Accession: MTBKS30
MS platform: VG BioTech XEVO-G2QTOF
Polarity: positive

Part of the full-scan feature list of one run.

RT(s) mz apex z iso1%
301 438.183 4.7e2 - -
301 437.268 4.1e2 - -
301 365.139 3.1e2 - -
301 509.179 3.6e2 - -
301 327.227 3.3e2 1 32
301 128.947 3.0e2 - -
301 753.318 7.1e2 1 62
302 441.300 4.1e2 - -
302 624.274 7.8e2 - -
302 624.282 4.9e2 - -
302 535.237 5.8e2 - -
303 509.176 3.6e2 - -
303 665.312 3.4e2 1 56
303 647.304 4.2e2 - -
304 130.966 4.0e2 - -
304 756.454 3.3e2 1 46
304 169.977 3.3e2 - -
304 647.292 3.7e2 1 51
304 130.007 3.6e2 - -
305 534.225 5.2e2 - -
305 590.279 4.0e2 - -
305 607.146 4.7e2 - -
305 128.951 3.7e2 - -
305 381.135 4.5e2 - -
305 551.231 7.5e2 - -
306 527.186 3.2e2 - -
306 169.085 4.4e2 - -
306 535.225 3.0e2 - -
306 567.224 6.1e2 - -
306 110.019 5.5e2 - -
307 607.148 7.4e2 - -
307 527.196 4.8e2 - -
307 509.181 6.0e2 1 34
307 632.218 5.4e2 - -
307 130.007 4.0e2 - -
307 625.155 3.6e2 - -
307 186.959 3.3e2 - -
307 130.965 4.9e2 - -
307 632.230 3.9e2 - -
307 186.955 3.7e2 - -
307 509.174 3.0e2 - -
308 237.128 3.4e2 - -
308 607.155 5.6e2 - -
308 625.167 4.2e2 - -
308 254.153 6.1e2 - -
308 224.161 3.4e2 - -
308 237.122 3.0e2 - -
309 130.010 3.4e2 - -
309 186.953 3.2e2 - -
309 527.195 4.1e2 - -
310 509.172 4.0e2 - -
310 110.019 4.5e2 - -
311 365.143 3.5e2 - -
311 143.038 3.0e2 - -
311 607.151 4.6e2 - -
311 590.296 4.0e2 - -
311 572.268 8.0e2 - -
311 169.977 3.7e2 - -
312 491.164 3.5e2 - -
312 510.188 3.8e2 - -
312 481.177 3.3e2 - -
312 130.008 4.2e2 - -
312 611.390 3.6e2 - -
312 611.378 3.6e2 - -
314 316.625 3.2e2 - -
314 322.604 3.2e2 2 47
314 330.623 3.7e2 - -
314 265.156 7.0e2 1 20
314 278.127 3.2e2 - -
314 123.080 7.7e2 - -
314 277.631 5.5e2 - -
314 286.634 3.4e2 - -
315 585.239 5.4e2 - -
315 1216.602 5.0e2 - -
315 125.059 3.1e2 - -
315 1112.544 3.0e2 1 57
315 130.049 3.1e2 - -
315 572.272 3.8e2 - -
315 509.191 3.5e2 - -
315 404.195 6.1e2 - -
315 584.357 4.8e2 - -
315 287.136 3.0e2 - -
315 302.183 5.1e2 1 20
315 170.086 4.5e2 - -
315 330.624 3.8e2 - -
315 776.341 3.6e2 - -
315 130.967 3.3e2 - -
315 170.089 6.7e2 - -
315 593.282 5.5e2 - -
315 585.232 4.7e2 - -
315 609.805 3.1e2 - -
316 404.177 3.6e2 - -
316 158.001 5.7e2 - -
316 797.345 3.9e2 1 28
316 776.342 5.6e2 - -
316 112.018 5.1e2 - -
316 295.644 3.2e2 - -
317 592.274 5.4e2 - -
317 510.187 4.7e2 - -
317 169.979 3.5e2 - -
